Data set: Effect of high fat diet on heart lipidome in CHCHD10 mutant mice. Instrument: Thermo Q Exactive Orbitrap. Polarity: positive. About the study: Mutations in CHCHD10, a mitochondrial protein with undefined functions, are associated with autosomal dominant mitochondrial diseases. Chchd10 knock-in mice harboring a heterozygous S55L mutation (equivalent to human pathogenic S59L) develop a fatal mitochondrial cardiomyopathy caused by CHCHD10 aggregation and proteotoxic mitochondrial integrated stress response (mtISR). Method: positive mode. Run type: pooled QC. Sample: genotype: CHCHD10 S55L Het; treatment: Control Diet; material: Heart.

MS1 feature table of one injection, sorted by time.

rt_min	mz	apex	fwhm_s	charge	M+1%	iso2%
24.06	371.3149	6.2e6	469	-	-	-
24.06	768.6641	4.0e6	11	-	-	-
24.06	855.7403	3.6e6	11	1	71	-
24.06	1068.8389	2.8e6	13	1	65	-
24.06	893.6977	2.7e6	12	1	67	-
24.06	1042.8267	2.4e6	15	1	67	-
24.06	1018.8764	2.1e6	9	1	76	-
24.06	852.7969	1.7e6	8	-	-	-
24.06	578.6213	9.6e5	7	-	-	-
24.08	1006.8769	5.9e6	9	1	74	-
24.08	927.7388	4.8e6	12	1	75	-
24.08	953.7529	2.6e6	12	1	66	-
24.10	992.8617	4.1e6	9	1	71	-
24.10	980.8600	3.4e6	13	-	-	-
24.10	1033.8949	1.8e6	13	-	-	-
24.10	902.7279	1.7e6	7	-	-	-
24.12	782.7215	7.4e6	12	1	58	20
24.12	967.8481	2.4e6	11	-	-	-
24.12	963.8154	1.3e6	13	1	85	-
24.12	943.7135	1.1e6	8	-	-	-
24.15	955.7677	3.2e6	10	1	58	-
24.15	1026.8440	2.2e6	14	1	68	51
24.15	1095.8582	1.5e6	4	-	-	-
24.15	409.3819	1.1e6	5	1	32	-
24.15	965.8270	1.0e6	9	-	-	-
24.15	662.9472	9.1e5	7	-	-	-
24.15	815.7807	7.7e5	5	-	-	-
24.15	636.5536	7.1e5	8	-	-	-
24.15	839.7070	6.6e5	5	-	-	-
24.17	929.7529	7.9e6	9	1	58	-
24.17	994.8759	6.6e6	12	1	64	29
24.17	1034.9070	3.5e6	10	1	72	37
24.17	1020.8923	2.9e6	10	-	-	-
24.17	945.7282	2.0e6	7	1	76	-
24.17	925.7057	1.6e6	5	-	-	-
24.17	1094.8527	1.3e6	5	-	-	-
24.17	878.7591	8.1e5	8	-	-	-
24.17	766.6899	8.0e5	12	-	-	-
24.17	782.5661	7.3e5	12	-	-	-
24.19	1001.8332	6.4e6	18	-	-	-
24.19	760.5824	1.8e6	24	-	-	-
24.19	962.8133	1.7e6	10	-	-	-
24.19	930.7931	1.5e6	8	-	-	-
24.19	625.5177	1.5e6	12	-	-	-
24.19	768.5515	1.3e6	59	1	52	-
24.19	744.5521	9.2e5	6	-	-	-
24.19	759.5708	6.3e5	7	-	-	-
24.21	936.7985	3.4e6	21	1	78	-
24.21	931.7936	1.8e6	6	-	-	-
24.23	1003.8474	4.3e6	22	-	-	-
24.23	869.7000	2.4e6	7	1	72	-
24.23	939.8157	2.3e6	22	-	-	-
24.23	886.8567	2.2e6	14	1	33	-
24.23	832.7430	2.1e6	11	-	-	-
24.23	885.8572	1.4e6	5	-	-	-
24.23	708.6633	9.9e5	10	-	-	-
24.25	874.7127	8.1e6	10	1	59	-
24.25	913.8884	7.9e6	10	1	61	-
24.25	570.5459	6.5e6	8	1	43	-
24.25	899.8740	6.2e6	9	-	-	-
24.25	827.7065	4.4e6	13	1	41	-
24.25	1045.8424	2.7e6	9	-	-	-
24.25	1070.8552	2.5e6	14	-	-	-
24.27	523.4710	5.8e6	10	1	52	-
24.27	901.7272	4.6e6	14	-	-	-
24.27	884.7768	2.7e6	10	-	-	-
24.27	880.7753	2.6e6	10	-	-	-
24.27	880.8278	2.5e6	14	-	-	-
24.29	857.7581	6.5e6	9	1	72	-
24.29	901.7088	5.9e6	10	-	-	-
24.29	1018.8248	4.1e6	13	1	59	-
24.29	896.7161	2.7e6	11	-	-	-
24.29	866.8126	2.1e6	18	-	-	-
24.32	551.5030	7.7e6	12	1	40	-
24.32	789.6178	2.7e6	9	-	-	-
24.32	831.7414	2.3e6	10	-	-	-
24.34	883.7710	5.2e6	10	-	-	-
24.34	938.8130	3.2e6	24	-	-	-
24.34	875.6727	2.5e6	10	-	-	-
24.34	1071.8602	2.4e6	5	-	-	-
24.36	1044.8405	4.3e6	15	-	-	-
24.36	894.8370	2.9e6	13	-	-	-
24.36	986.8488	1.0e6	9	-	-	-
24.40	996.8923	4.0e6	17	-	-	-
24.40	895.7131	3.0e6	18	-	-	-
24.40	921.7272	2.7e6	15	-	-	-
24.40	606.6533	1.9e6	8	-	-	-
24.40	845.7403	1.4e6	12	-	-	-
24.40	995.8796	1.3e6	8	-	-	-
24.43	1010.9074	6.6e6	12	1	56	-
24.43	1002.8436	6.6e6	24	-	-	-
24.43	1036.9222	3.0e6	10	1	89	-
24.43	955.7686	1.5e6	8	-	-	-
24.43	1035.9128	1.3e6	6	-	-	-
24.43	468.5131	1.2e6	6	-	-	-
24.45	871.7540	1.8e6	6	-	-	-
24.45	929.7552	1.5e6	9	-	-	-
24.45	589.5181	1.2e6	4	-	-	-
24.45	974.8140	1.1e6	8	-	-	-
24.45	662.9459	8.2e5	6	-	-	-
24.47	957.7850	3.7e6	9	1	53	-
24.47	856.7735	3.3e6	11	1	55	-
24.47	997.8959	2.9e6	12	-	-	-
24.47	1022.9089	2.2e6	10	1	50	37
24.47	867.7395	1.5e6	6	-	-	-
24.47	983.8805	1.3e6	8	-	-	-
24.47	994.8753	1.2e6	9	-	-	-
24.47	894.7541	1.2e6	8	-	-	-
24.47	563.5025	7.1e5	8	-	-	-
24.47	737.0564	3.8e5	5	-	-	-
24.49	931.7700	6.3e6	10	-	-	-
24.49	932.8058	4.0e6	20	1	65	-
24.49	958.8240	1.9e6	12	-	-	-
24.49	968.8604	1.6e6	6	1	92	-
24.49	1029.8641	1.5e6	9	-	-	-
24.49	818.7211	1.0e6	10	-	-	-
24.49	1096.8723	1.0e6	5	-	-	-
24.49	649.5176	8.7e5	6	-	-	-
24.51	880.7732	3.6e6	8	-	-	-
24.51	959.8258	2.0e6	8	1	73	-
24.51	663.4523	1.6e6	16	-	-	-
24.51	965.8323	1.3e6	9	-	-	-
24.51	983.7998	7.7e5	6	-	-	-
24.51	765.5758	7.0e5	5	-	-	-
24.51	587.5382	5.7e5	8	-	-	-
24.53	940.8295	5.7e6	10	1	62	-
24.53	810.5984	5.3e6	5	1	50	-
24.53	758.5678	4.7e6	9	1	49	-
24.53	784.5824	3.6e6	10	1	45	-
24.53	832.7726	3.1e6	5	-	-	-
24.53	760.5830	3.0e6	8	1	54	-
24.53	885.8053	2.9e6	5	-	-	-
24.53	688.6015	2.8e6	5	-	-	-
24.53	812.6132	2.4e6	5	-	-	-
24.53	834.5988	2.0e6	6	-	-	-
24.53	768.5524	1.8e6	13	-	-	-
24.53	795.6262	1.8e6	10	-	-	-
24.53	782.5663	1.4e6	5	-	-	-
24.53	792.5513	1.4e6	14	-	-	-
24.53	744.5526	1.3e6	11	-	-	-
24.53	967.8462	1.2e6	8	-	-	-
24.53	946.7831	9.0e5	6	-	-	-
24.55	1004.8589	7.5e6	12	1	87	-
24.55	923.7434	5.8e6	5	1	46	-
24.55	1072.8718	4.0e6	11	1	81	-
24.57	886.7943	3.5e6	5	-	-	-
24.57	860.7723	2.3e6	9	-	-	-
24.57	861.7747	2.1e6	11	-	-	-
24.61	1012.9238	5.9e6	18	-	-	-
24.61	1046.8542	4.5e6	14	1	65	-
24.61	878.8939	2.7e6	7	-	-	-
24.61	999.9126	2.7e6	15	-	-	-
24.61	833.7558	2.5e6	9	-	-	-
24.61	563.5386	2.2e6	10	-	-	-
24.63	1020.8408	2.8e6	13	-	-	-
24.63	872.7201	1.9e6	10	-	-	-
24.65	907.8488	5.7e6	12	-	-	-
24.65	851.8554	4.3e6	8	-	-	-
24.65	909.8628	4.2e6	9	-	-	-
24.67	859.7756	3.6e6	7	-	-	-
24.67	1013.9257	3.6e6	10	-	-	-
24.67	948.7989	1.2e6	22	-	-	-
24.70	893.8308	4.6e6	18	-	-	-
24.70	998.9060	4.2e6	18	-	-	-
24.70	897.7285	4.0e6	16	1	70	-
24.70	966.8455	1.8e6	15	-	-	-
24.72	908.8587	6.7e6	10	-	-	-
24.72	894.8444	5.2e6	10	1	48	-
24.72	933.7865	3.2e6	22	-	-	-
24.72	1014.8779	1.6e6	18	-	-	-
24.74	1030.8761	1.6e6	5	1	92	-
24.74	1021.8433	1.6e6	10	-	-	-
24.74	1039.9432	1.6e6	9	-	-	-
24.76	806.7577	1.9e6	10	-	-	-
24.76	867.8111	1.6e6	12	-	-	-
24.76	837.7704	9.5e5	7	-	-	-
24.76	831.8031	8.7e5	12	-	-	-
24.78	922.7817	3.0e6	13	-	-	-
24.78	915.7734	1.4e6	16	-	-	-
24.78	976.8277	1.4e6	7	-	-	-
24.78	986.8532	9.6e5	5	1	92	-
24.78	1024.9243	8.7e5	7	-	-	-
24.81	664.6014	1.0e6	6	1	47	-
24.81	810.7507	9.2e5	9	-	-	-
24.81	591.5333	8.6e5	12	-	-	-
24.81	889.7592	8.4e5	7	-	-	-
24.81	992.8589	7.0e5	10	-	-	-
24.83	838.7833	7.8e6	12	1	60	17
24.83	1006.8761	5.3e6	18	1	72	-
24.83	832.7736	5.0e6	10	1	58	-
24.83	959.8018	2.3e6	12	1	40	-
24.83	968.8579	2.1e6	19	-	-	-
24.83	895.7688	1.8e6	7	-	-	-
24.83	905.7536	1.2e6	5	-	-	-
24.83	921.7850	8.7e5	8	-	-	-
24.83	807.7608	8.0e5	6	-	-	-
24.83	922.8224	6.8e5	9	1	61	-
24.83	664.4552	6.0e5	6	-	-	-
24.83	994.9151	6.0e5	10	-	-	-
24.83	896.8042	5.0e5	6	-	-	-
